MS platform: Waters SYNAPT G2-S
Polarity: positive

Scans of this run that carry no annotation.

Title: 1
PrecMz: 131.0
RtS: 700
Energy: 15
mz: [113.0]
intensity: [100.0]

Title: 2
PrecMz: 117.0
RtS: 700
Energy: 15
mz: [100.3,113.5,117.0]
intensity: [74.1,95.8,100.0]

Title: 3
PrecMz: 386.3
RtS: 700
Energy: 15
mz: [113.1,130.1,133.1,155.3,156.1,157.0,157.2,159.2,171.2,202.1,238.1,255.2,261.1,275.0,283.7,290.1,290.1,293.0,321.9,346.2,349.0,357.8]
intensity: [100.0,36.2,38.0,60.6,61.5,40.7,39.8,42.5,43.5,57.9,76.0,37.1,54.3,33.5,44.4,33.5,70.6,95.2,41.6,37.1,66.1,33.5]

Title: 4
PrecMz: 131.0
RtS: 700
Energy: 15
mz: [105.0]
intensity: [100.0]

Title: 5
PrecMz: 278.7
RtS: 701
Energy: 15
mz: [53.2,59.7,79.0,82.0,86.4,126.1,127.7,130.9,143.6,144.1,144.8,187.8,192.7,202.1,224.8,236.2,238.1,245.1,246.7,249.1,255.0,255.1]
intensity: [53.9,42.7,65.0,42.7,41.6,43.8,43.8,60.7,49.4,61.8,41.4,42.7,93.3,64.4,51.7,40.5,100.0,43.8,52.8,47.2,85.4,50.5]

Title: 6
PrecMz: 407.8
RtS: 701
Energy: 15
mz: [56.0,70.1,80.2,86.0,86.1,87.9,97.1,100.1,113.1,113.7,114.1,175.6,200.1,233.1,238.1,279.1,281.1,334.1,380.8,386.3,386.9,399.8]
intensity: [50.6,72.3,60.3,50.6,41.0,51.8,51.5,75.9,100.0,42.1,72.1,43.4,39.8,59.0,73.5,47.0,54.2,42.2,71.1,42.2,48.2,73.5]

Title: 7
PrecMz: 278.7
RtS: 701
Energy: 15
mz: [67.1,79.0,84.1,97.1,99.1,113.1,119.0,133.0,143.1,143.1,144.1,159.0,161.0,202.1,210.1,238.1,244.1,248.7,255.1,264.2,269.8,272.1]
intensity: [27.9,27.8,54.6,32.6,100.0,30.2,34.9,41.9,34.9,29.1,32.2,65.1,29.1,30.3,40.7,37.1,27.9,44.2,41.9,54.6,34.9,27.9]

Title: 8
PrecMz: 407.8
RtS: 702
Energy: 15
mz: [87.1,97.1,112.1,113.1,135.0,173.2,198.9,199.2,238.1,243.2,248.2,260.3,278.1,297.1,307.1,307.2,333.0,350.2,371.3,378.3,393.2,407.8]
intensity: [26.0,67.4,23.4,100.0,24.1,47.9,43.3,27.7,61.7,25.5,24.1,24.8,31.2,28.4,24.8,60.3,44.0,33.3,29.1,26.2,28.4,32.2]

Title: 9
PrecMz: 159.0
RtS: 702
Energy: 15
mz: [59.0,63.0,82.7,94.3,94.7,97.0,98.8,103.2,105.0,116.6,117.0,117.4,118.0,119.6,120.6,125.9,129.0,130.0,141.0,150.9,159.0,159.0]
intensity: [38.7,43.3,39.5,81.1,42.4,70.3,34.2,38.7,100.0,33.3,60.4,48.7,35.1,34.2,36.0,53.2,46.9,36.0,34.2,46.9,34.2,64.9]

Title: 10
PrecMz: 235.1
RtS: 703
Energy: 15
mz: [56.1,79.0,79.0,91.1,99.4,113.1,123.1,133.6,134.0,138.9,141.6,157.0,158.0,162.9,165.0,173.0,173.5,195.0,207.0,216.3,234.9,235.1]
intensity: [8.8,6.3,7.2,8.1,14.4,8.1,17.9,6.6,6.3,100.0,16.3,18.2,8.3,8.5,36.4,8.5,6.0,5.6,9.1,12.9,32.9,28.8]

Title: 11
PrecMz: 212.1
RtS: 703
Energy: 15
mz: [59.0,63.0,71.8,73.0,79.0,79.0,89.0,103.0,109.1,112.1,113.1,113.1,114.1,123.0,127.1,128.1,131.1,148.2,159.0,161.1,179.0,186.3]
intensity: [38.5,56.2,100.0,35.9,26.6,91.4,51.3,64.1,53.9,48.7,46.2,38.5,56.4,38.5,48.7,84.6,51.3,61.6,43.6,46.2,38.5,53.9]

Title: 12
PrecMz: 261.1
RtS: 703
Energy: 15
mz: [52.0,60.7,81.1,84.2,99.7,110.1,123.0,125.5,139.9,157.0,201.0,204.0,204.2,218.9]
intensity: [43.6,79.5,46.1,79.3,38.5,46.1,35.9,56.4,79.5,38.5,100.0,92.3,76.9,56.4]

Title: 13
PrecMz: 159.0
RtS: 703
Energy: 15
mz: [53.1,63.0,75.0,77.8,79.0,87.0,87.1,89.0,101.0,113.0,117.0,117.0,119.0,129.0,130.4,131.0,141.0,155.2,159.0]
intensity: [40.3,31.2,41.7,37.0,22.2,20.8,33.3,88.9,30.2,100.0,25.0,20.8,47.2,29.2,23.6,20.8,36.1,27.8,96.1]

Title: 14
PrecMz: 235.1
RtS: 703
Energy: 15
mz: [70.1,79.0,102.8,113.1,115.1,118.1,134.0,138.9,140.9,141.0,151.1,157.0,159.0,179.0,185.1,191.0,194.0,195.0,197.0,217.0,219.0,235.1]
intensity: [18.5,22.4,14.6,17.5,20.0,15.1,25.3,100.0,13.6,14.6,11.7,13.1,16.6,19.5,22.4,18.0,19.0,14.1,11.7,14.1,18.5,54.6]

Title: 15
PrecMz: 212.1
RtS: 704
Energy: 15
mz: [79.0,103.0,105.0,114.1,123.0,126.1,129.0,130.0,130.1,171.1,175.0,212.2]
intensity: [100.0,37.5,83.3,39.6,31.2,37.5,52.1,81.2,54.2,45.8,70.8,37.5]

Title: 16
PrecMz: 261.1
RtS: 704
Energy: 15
mz: [97.0,104.9,109.1,113.1,123.0,124.0,125.0,145.0,147.0,164.0,173.1,178.3,216.1,220.0,235.1]
intensity: [30.8,16.8,17.8,26.2,100.0,20.6,14.0,15.0,39.3,19.6,29.9,15.0,29.9,22.4,23.4]

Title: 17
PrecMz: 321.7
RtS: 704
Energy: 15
mz: [76.7,79.0,90.1,97.1,113.1,119.3,128.0,146.4,163.2,171.1,216.2,216.5,222.1,231.9,268.2,278.1,279.1,281.1,307.2,307.2,308.2,308.2]
intensity: [64.7,71.3,69.7,60.6,59.0,53.3,45.9,53.3,42.6,53.3,54.9,70.5,45.1,60.6,41.8,100.0,74.6,41.8,57.7,51.8,45.6,65.9]

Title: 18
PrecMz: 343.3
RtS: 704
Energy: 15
mz: [57.1,85.1,109.1,111.1,113.1,123.1,130.1,135.1,136.1,140.8,151.1,156.1,165.4,194.1,212.2,234.6,238.1,240.2,240.6,277.7,307.2,323.8]
intensity: [33.1,24.3,25.7,45.6,100.0,35.3,39.0,55.1,40.4,22.0,56.6,41.2,26.5,30.9,26.5,27.9,69.1,66.9,33.1,33.1,40.4,24.3]

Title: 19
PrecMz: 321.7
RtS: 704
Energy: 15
mz: [79.0,81.1,84.1,87.1,97.1,98.1,99.1,110.3,112.8,113.1,125.1,136.6,137.0,156.1,162.2,194.1,202.1,238.1,278.1,281.1,291.1,307.2]
intensity: [86.2,31.2,39.4,37.6,39.4,49.5,54.1,33.9,80.7,97.8,38.5,52.3,38.5,65.1,31.2,32.1,100.0,90.8,56.0,58.7,55.4,57.8]

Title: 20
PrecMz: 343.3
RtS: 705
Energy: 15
mz: [68.1,87.1,88.0,113.1,130.1,134.0,135.1,145.2,147.1,151.1,152.1,156.1,165.1,202.1,204.1,238.1,258.2,283.6,316.5,317.7,324.9,328.2]
intensity: [28.8,53.6,35.3,78.6,42.5,20.9,56.9,30.7,21.6,71.2,24.2,43.8,55.6,27.4,26.8,100.0,19.0,23.5,20.9,29.4,23.5,95.4]

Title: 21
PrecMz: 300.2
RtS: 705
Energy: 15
mz: [51.3,87.2,87.8,98.0,113.1,113.1,138.1,145.4,156.1,157.4,189.7,194.7,197.2,202.1,202.1,219.0,225.2,239.1,240.2,273.8,277.1,281.1]
intensity: [26.2,31.3,32.0,34.9,43.4,64.9,26.9,41.5,60.4,32.0,33.4,26.9,26.9,100.0,28.3,25.4,26.2,35.6,50.1,28.3,26.2,41.5]

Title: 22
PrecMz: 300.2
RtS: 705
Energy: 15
mz: [79.0,99.0,110.1,113.1,114.1,135.0,137.0,145.9,156.1,191.0,197.2,201.0,222.2,227.2,238.1,240.2,242.2,250.4,270.7,281.1,283.1,292.8]
intensity: [36.4,30.7,34.1,100.0,35.2,51.1,30.7,75.0,96.6,62.5,36.4,32.4,51.1,31.8,55.7,38.6,34.1,35.2,37.5,65.9,39.8,48.9]

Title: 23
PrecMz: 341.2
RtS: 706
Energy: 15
mz: [65.3,99.0,100.1,111.1,113.1,143.1,153.6,162.2,189.2,197.0,203.1,209.7,213.7,222.2,237.9,238.1,255.1,259.3,264.2,308.7,322.2,341.2]
intensity: [30.7,20.2,35.8,48.2,86.1,21.3,21.7,20.2,20.6,24.7,63.2,19.1,38.9,20.2,24.3,100.0,31.4,23.2,34.0,33.7,25.7,25.3]

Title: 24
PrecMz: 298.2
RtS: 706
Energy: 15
mz: [85.1,97.1,99.1,100.1,103.0,106.9,108.9,113.1,133.2,135.0,141.0,160.0,201.2,202.1,203.1,212.1,235.4,236.2,238.1,238.1,261.1,298.2]
intensity: [22.8,71.1,32.4,70.4,22.1,39.3,26.9,90.1,31.7,39.3,22.4,23.4,37.9,100.0,34.5,42.7,37.9,27.6,48.8,23.7,24.1,32.4]

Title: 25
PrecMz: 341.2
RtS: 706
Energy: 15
mz: [56.8,87.1,113.1,114.1,118.1,119.0,127.1,144.1,155.1,160.0,184.6,199.2,202.1,202.1,203.1,238.1,239.1,256.1,261.3,281.1,324.3,341.2]
intensity: [10.1,24.1,100.0,23.3,18.2,16.1,12.0,23.6,12.1,9.6,14.7,12.1,15.0,27.1,22.3,46.6,29.0,15.3,9.6,20.9,10.5,52.5]

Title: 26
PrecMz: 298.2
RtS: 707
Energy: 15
mz: [70.1,79.0,84.1,101.8,113.1,123.0,126.1,136.0,154.1,156.3,157.1,159.1,174.2,199.2,201.1,202.1,238.1,239.1,251.3,281.1,283.1,298.2]
intensity: [40.9,19.4,29.4,16.7,75.6,17.1,16.2,21.9,19.5,14.7,16.2,17.1,23.8,41.9,19.5,49.5,100.0,19.3,23.8,30.4,15.7,19.5]

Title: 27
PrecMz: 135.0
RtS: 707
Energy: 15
mz: [53.3,56.1,57.9,58.0,67.5,68.4,71.3,73.5,79.9,83.5,87.5,91.0,98.9,105.1,105.7,107.0,115.4,120.4,124.0,124.6,127.7,135.0]
intensity: [59.4,35.9,51.6,84.4,81.2,76.6,42.2,44.9,50.0,79.7,42.0,45.3,54.7,60.9,37.5,30.7,34.4,73.4,100.0,59.4,37.5,31.2]

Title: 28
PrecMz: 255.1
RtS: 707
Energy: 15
mz: [56.1,81.0,93.3,100.1,107.6,138.9,140.9,158.1,161.0,165.8,178.1,184.1,185.6,202.1,202.1,204.1,215.3,238.1,239.1,240.1,246.4,255.1]
intensity: [17.8,21.5,44.0,26.2,22.0,100.0,22.4,16.9,15.2,25.4,24.1,29.6,15.2,38.8,39.0,18.2,15.6,61.7,16.5,35.1,19.9,20.3]

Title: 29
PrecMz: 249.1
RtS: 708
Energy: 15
mz: [63.7,120.6,129.0,138.9,160.1,217.0,226.8,231.1,233.1]
intensity: [100.0,36.2,59.6,66.0,34.0,93.6,29.8,40.4,31.9]

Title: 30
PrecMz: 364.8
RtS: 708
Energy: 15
mz: [78.8,112.1,113.1,114.1,130.1,139.1,143.1,199.2,202.1,238.1,239.1,244.1,270.2,279.1,280.1,281.2,289.1,308.2,317.7,345.3,351.7,355.8]
intensity: [36.8,36.8,100.0,30.9,41.9,29.4,42.7,36.8,76.6,49.3,28.7,80.9,41.9,28.7,28.7,27.9,63.2,28.7,49.3,69.1,76.5,44.8]
